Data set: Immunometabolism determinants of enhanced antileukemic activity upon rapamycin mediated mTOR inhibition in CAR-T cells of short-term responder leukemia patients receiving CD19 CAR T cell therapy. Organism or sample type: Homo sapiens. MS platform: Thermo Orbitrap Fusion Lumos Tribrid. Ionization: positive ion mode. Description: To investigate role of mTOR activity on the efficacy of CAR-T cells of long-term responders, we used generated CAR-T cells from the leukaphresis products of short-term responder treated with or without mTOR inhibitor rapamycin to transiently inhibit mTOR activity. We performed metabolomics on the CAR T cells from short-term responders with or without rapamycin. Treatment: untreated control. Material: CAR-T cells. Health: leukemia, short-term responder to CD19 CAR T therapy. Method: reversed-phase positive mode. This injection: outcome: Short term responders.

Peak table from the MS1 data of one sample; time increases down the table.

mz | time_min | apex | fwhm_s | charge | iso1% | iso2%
267.0801 | 2.22 | 1.5e6 | 6 | 1 | 18 | 14
274.9552 | 2.22 | 8.5e5 | 8 | - | - | -
340.0563 | 2.22 | 7.5e5 | 5 | - | - | -
263.0026 | 2.22 | 7.0e5 | 9 | - | - | -
289.0751 | 2.22 | 5.8e5 | 6 | - | - | -
298.0228 | 2.22 | 5.7e5 | 6 | - | - | -
172.9564 | 2.22 | 4.8e5 | 20 | - | - | -
131.9298 | 2.22 | 4.4e5 | 29 | - | - | -
285.0907 | 2.22 | 4.3e5 | 6 | - | - | -
236.0156 | 2.22 | 4.0e5 | 7 | - | - | -
305.0424 | 2.22 | 3.7e5 | 7 | - | - | -
297.0350 | 2.22 | 3.6e5 | 5 | - | - | -
259.0081 | 2.22 | 3.6e5 | 8 | - | - | -
261.0318 | 2.22 | 3.5e5 | 7 | - | - | -
342.0568 | 2.22 | 3.2e5 | 4 | - | - | -
202.9967 | 2.23 | 1.1e6 | 9 | - | - | -
211.9916 | 2.23 | 6.4e5 | 7 | - | - | -
191.0339 | 2.23 | 5.8e5 | 9 | 1 | 16 | 18
389.1317 | 2.23 | 5.5e5 | 6 | 1 | 23 | -
344.0275 | 2.23 | 5.3e5 | 6 | - | - | -
235.0077 | 2.23 | 5.3e5 | 8 | - | - | -
103.0359 | 2.23 | 4.3e5 | 6 | - | - | -
179.0166 | 2.23 | 4.1e5 | 9 | - | - | -
339.0486 | 2.23 | 3.2e5 | 6 | - | - | -
105.0484 | 2.24 | 1.5e6 | 5 | - | - | -
167.0229 | 2.24 | 9.5e5 | 6 | - | - | -
202.0325 | 2.24 | 8.7e5 | 9 | - | - | -
221.9762 | 2.24 | 6.2e5 | 9 | - | - | -
322.0769 | 2.25 | 1.9e6 | 7 | 1 | 11 | -
181.0261 | 2.26 | 1.1e6 | 6 | - | - | -
239.9866 | 2.26 | 8.6e5 | 10 | - | - | -
344.0586 | 2.26 | 7.0e5 | 7 | 1 | 15 | -
226.0840 | 2.27 | 1.0e6 | 5 | 1 | 7 | -
128.9507 | 2.28 | 9.5e5 | 6 | - | - | -
343.1470 | 2.30 | 1.1e6 | 6 | 1 | 15 | -
135.9453 | 2.30 | 3.9e5 | 12 | - | - | -
125.9862 | 2.32 | 8.3e5 | 6 | - | - | -
138.9860 | 2.32 | 4.6e5 | 23 | - | - | -
140.9820 | 2.32 | 3.9e5 | 6 | - | - | -
118.0862 | 2.33 | 1.6e6 | 28 | - | - | -
198.0873 | 2.33 | 1.3e6 | 6 | 1 | 8 | -
158.0029 | 2.33 | 6.1e5 | 185 | - | - | -
128.0192 | 2.33 | 5.7e5 | 9 | - | - | -
156.9660 | 2.33 | 5.1e5 | 173 | - | - | -
135.9453 | 2.33 | 4.8e5 | 5 | - | - | -
128.9508 | 2.38 | 1.1e6 | 8 | - | - | -
125.9862 | 2.38 | 7.7e5 | 5 | - | - | -
130.9665 | 2.40 | 7.3e5 | 8 | - | - | -
388.1095 | 2.42 | 3.7e5 | 9 | 2 | 40 | -
135.9453 | 2.43 | 5.3e5 | 7 | - | - | -
123.0804 | 2.43 | 5.0e5 | 15 | - | - | -
140.9821 | 2.44 | 3.9e5 | 9 | - | - | -
128.9507 | 2.45 | 1.0e6 | 2 | - | - | -
334.1024 | 2.46 | 3.4e5 | 14 | - | - | -
126.1365 | 2.47 | 6.3e5 | 6 | - | - | -
130.9664 | 2.49 | 7.1e5 | 5 | - | - | -
128.0192 | 2.50 | 5.7e5 | 5 | - | - | -
126.1364 | 2.52 | 5.6e5 | 5 | - | - | -
151.0353 | 2.55 | 3.9e5 | 91 | - | - | -
138.9860 | 2.56 | 5.2e5 | 8 | - | - | -
110.0087 | 2.56 | 4.0e5 | 8 | - | - | -
268.1041 | 2.57 | 2.0e6 | 6 | 1 | 11 | -
116.9662 | 2.57 | 1.0e6 | 26 | - | - | -
130.9664 | 2.57 | 7.4e5 | 6 | - | - | -
136.0618 | 2.57 | 4.5e5 | 9 | - | - | -
135.9453 | 2.60 | 6.0e5 | 8 | - | - | -
137.1325 | 2.60 | 5.3e5 | 7 | - | - | -
128.0192 | 2.62 | 5.5e5 | 7 | - | - | -
133.1052 | 2.62 | 1.9e6 | 6 | 1 | 3 | -
126.1365 | 2.62 | 5.2e5 | 4 | - | - | -
126.1364 | 2.67 | 5.6e5 | 6 | - | - | -
128.9508 | 2.68 | 1.2e6 | 23 | - | - | -
140.9617 | 2.68 | 3.1e5 | 168 | - | - | -
137.1325 | 2.69 | 4.8e5 | 9 | - | - | -
116.9662 | 2.70 | 1.1e6 | 4 | - | - | -
130.9664 | 2.70 | 7.0e5 | 5 | - | - | -
135.9453 | 2.70 | 6.1e5 | 4 | - | - | -
123.0804 | 2.71 | 4.8e5 | 7 | - | - | -
137.9869 | 2.72 | 5.7e5 | 27 | - | - | -
110.0087 | 2.72 | 4.4e5 | 32 | - | - | -
125.9862 | 2.73 | 8.4e5 | 21 | - | - | -
140.9821 | 2.74 | 4.2e5 | 22 | - | - | -
125.9862 | 2.78 | 8.1e5 | 3 | - | - | -
152.0473 | 2.79 | 5.8e5 | 211 | - | - | -
126.1364 | 2.81 | 4.8e5 | 5 | - | - | -
167.1630 | 2.82 | 5.3e5 | 9 | - | - | -
128.0193 | 2.84 | 6.1e5 | 14 | - | - | -
137.1325 | 2.84 | 5.1e5 | 11 | - | - | -
130.9664 | 2.86 | 8.0e5 | 4 | - | - | -
138.9860 | 2.86 | 5.3e5 | 17 | - | - | -
140.9821 | 2.86 | 4.5e5 | 8 | - | - | -
116.9662 | 2.87 | 1.2e6 | 13 | - | - | -
128.9507 | 2.87 | 1.1e6 | 6 | - | - | -
118.9426 | 2.87 | 6.2e5 | 5 | - | - | -
131.9298 | 2.87 | 3.1e5 | 92 | - | - | -
294.1550 | 2.89 | 1.3e6 | 28 | 1 | 13 | -
130.9664 | 2.93 | 7.4e5 | 9 | - | - | -
128.9508 | 2.94 | 1.1e6 | 16 | 1 | 3 | -
118.9426 | 2.94 | 6.9e5 | 6 | - | - | -
176.9720 | 2.96 | 4.5e5 | 174 | - | - | -
143.9590 | 2.96 | 3.6e5 | 9 | - | - | -
152.0567 | 2.98 | 4.8e5 | 7 | - | - | -
284.0990 | 2.99 | 5.2e5 | 7 | - | - | -
137.9869 | 3.00 | 6.0e5 | 26 | - | - | -
137.1325 | 3.02 | 5.1e5 | 8 | - | - | -
125.9862 | 3.03 | 8.6e5 | 4 | 1 | 4 | -
118.9426 | 3.04 | 5.5e5 | 4 | - | - | -
126.1364 | 3.07 | 4.0e5 | 4 | - | - | -
140.9820 | 3.07 | 3.9e5 | 8 | - | - | -
291.0702 | 3.11 | 1.2e6 | 7 | 1 | 12 | -
269.0881 | 3.12 | 1.9e6 | 7 | 1 | 12 | -
118.9426 | 3.12 | 6.1e5 | 4 | - | - | -
143.9590 | 3.12 | 3.2e5 | 29 | - | - | -
130.9664 | 3.13 | 6.7e5 | 8 | - | - | -
128.0192 | 3.13 | 6.2e5 | 18 | - | - | -
276.1441 | 3.14 | 8.2e5 | 29 | - | - | -
118.9426 | 3.20 | 6.7e5 | 5 | - | - | -
125.9862 | 3.21 | 9.1e5 | 18 | - | - | -
118.0862 | 3.25 | 1.6e6 | 53 | - | - | -
137.1325 | 3.25 | 5.3e5 | 5 | - | - | -
140.9821 | 3.25 | 4.0e5 | 10 | - | - | -
217.9596 | 3.25 | 3.4e5 | 170 | - | - | -
130.9664 | 3.28 | 6.9e5 | 10 | - | - | -
137.1325 | 3.32 | 4.9e5 | 4 | - | - | -
118.9426 | 3.35 | 6.6e5 | 4 | - | - | -
128.0192 | 3.36 | 6.3e5 | 15 | - | - | -
130.9664 | 3.39 | 6.9e5 | 4 | - | - | -
140.9821 | 3.39 | 4.4e5 | 15 | - | - | -
126.1364 | 3.39 | 3.1e5 | 2 | - | - | -
137.1324 | 3.40 | 5.3e5 | 3 | - | - | -
114.9713 | 3.40 | 4.3e5 | 180 | - | - | -
138.9860 | 3.42 | 5.4e5 | 136 | - | - | -
130.9664 | 3.47 | 6.4e5 | 6 | - | - | -
128.0192 | 3.48 | 5.8e5 | 4 | - | - | -
137.1324 | 3.51 | 5.1e5 | 3 | - | - | -
163.9403 | 3.53 | 8.3e5 | 63 | - | - | -
137.9869 | 3.53 | 5.4e5 | 27 | - | - | -
139.9633 | 3.53 | 4.4e5 | 26 | - | - | -
125.9862 | 3.54 | 8.8e5 | 17 | - | - | -
135.9454 | 3.55 | 1.0e6 | 50 | - | - | -
140.9820 | 3.56 | 3.7e5 | 3 | - | - | -
128.0192 | 3.57 | 6.6e5 | 14 | - | - | -
110.0087 | 3.57 | 4.4e5 | 48 | - | - | -
102.9702 | 3.57 | 3.0e5 | 3 | - | - | -
130.9664 | 3.59 | 6.7e5 | 19 | - | - | -
118.9426 | 3.62 | 8.9e5 | 16 | - | - | -
102.9702 | 3.64 | 3.1e5 | 5 | - | - | -
140.9821 | 3.68 | 3.8e5 | 7 | - | - | -
102.9702 | 3.68 | 3.3e5 | 5 | - | - | -
137.1325 | 3.72 | 5.4e5 | 12 | - | - | -
163.9403 | 3.78 | 9.5e5 | 17 | - | - | -
102.9702 | 3.78 | 3.5e5 | 7 | - | - | -
107.9504 | 3.79 | 3.0e5 | 31 | - | - | -
118.9426 | 3.85 | 1.1e6 | 8 | - | - | -
128.9507 | 3.85 | 9.7e5 | 54 | - | - | -
137.9869 | 3.85 | 6.1e5 | 18 | - | - | -
137.1324 | 3.85 | 5.1e5 | 2 | - | - | -
107.9504 | 3.85 | 3.2e5 | 5 | - | - | -
125.9862 | 3.86 | 9.0e5 | 16 | 1 | 5 | -
163.9402 | 3.88 | 1.1e6 | 4 | - | - | -
125.9862 | 3.91 | 9.2e5 | 12 | - | - | -
137.1324 | 3.95 | 5.3e5 | 2 | - | - | -
136.9532 | 3.96 | 3.9e5 | 31 | - | - | -
140.9821 | 3.97 | 4.0e5 | 27 | - | - | -
137.1325 | 3.98 | 5.5e5 | 6 | - | - | -
123.0804 | 3.98 | 5.3e5 | 83 | - | - | -
139.9633 | 4.02 | 4.3e5 | 6 | - | - | -
143.9590 | 4.03 | 3.7e5 | 5 | - | - | -
128.0192 | 4.04 | 6.1e5 | 21 | - | - | -
102.9702 | 4.04 | 3.9e5 | 9 | - | - | -
113.0597 | 4.04 | 3.7e5 | 2 | - | - | -
113.9639 | 4.05 | 2.0e6 | 4 | - | - | -
113.0597 | 4.07 | 3.4e5 | 65 | - | - | -
107.9504 | 4.10 | 3.4e5 | 14 | - | - | -
137.1325 | 4.11 | 5.5e5 | 4 | - | - | -
110.0087 | 4.11 | 3.9e5 | 19 | - | - | -
136.9532 | 4.11 | 3.8e5 | 4 | - | - | -
143.9589 | 4.11 | 3.6e5 | 7 | - | - | -
137.1325 | 4.17 | 5.9e5 | 6 | - | - | -
128.0192 | 4.18 | 5.8e5 | 7 | - | - | -
140.9821 | 4.18 | 3.6e5 | 8 | - | - | -
130.9664 | 4.21 | 6.7e5 | 81 | - | - | -
102.9702 | 4.22 | 4.9e5 | 11 | - | - | -
128.0192 | 4.23 | 6.2e5 | 5 | - | - | -
137.9869 | 4.23 | 5.0e5 | 11 | - | - | -
118.9426 | 4.25 | 1.6e6 | 24 | - | - | -
137.1324 | 4.25 | 5.7e5 | 3 | - | - | -
110.0087 | 4.30 | 4.0e5 | 3 | - | - | -
102.9702 | 4.32 | 4.7e5 | 3 | - | - | -
128.0192 | 4.33 | 6.2e5 | 4 | - | - | -
137.9869 | 4.34 | 4.6e5 | 22 | - | - | -
140.9821 | 4.34 | 3.7e5 | 20 | - | - | -
143.9968 | 4.34 | 3.0e5 | 177 | - | - | -
467.8007 | 4.34 | 3.0e5 | 4 | - | - | -
128.0192 | 4.37 | 5.5e5 | 7 | - | - | -
107.9504 | 4.38 | 4.4e5 | 15 | - | - | -
163.9402 | 4.39 | 1.6e6 | 31 | - | - | -
125.9862 | 4.39 | 9.2e5 | 23 | - | - | -
137.1325 | 4.39 | 5.9e5 | 12 | - | - | -
135.9454 | 4.40 | 1.8e6 | 51 | - | - | -
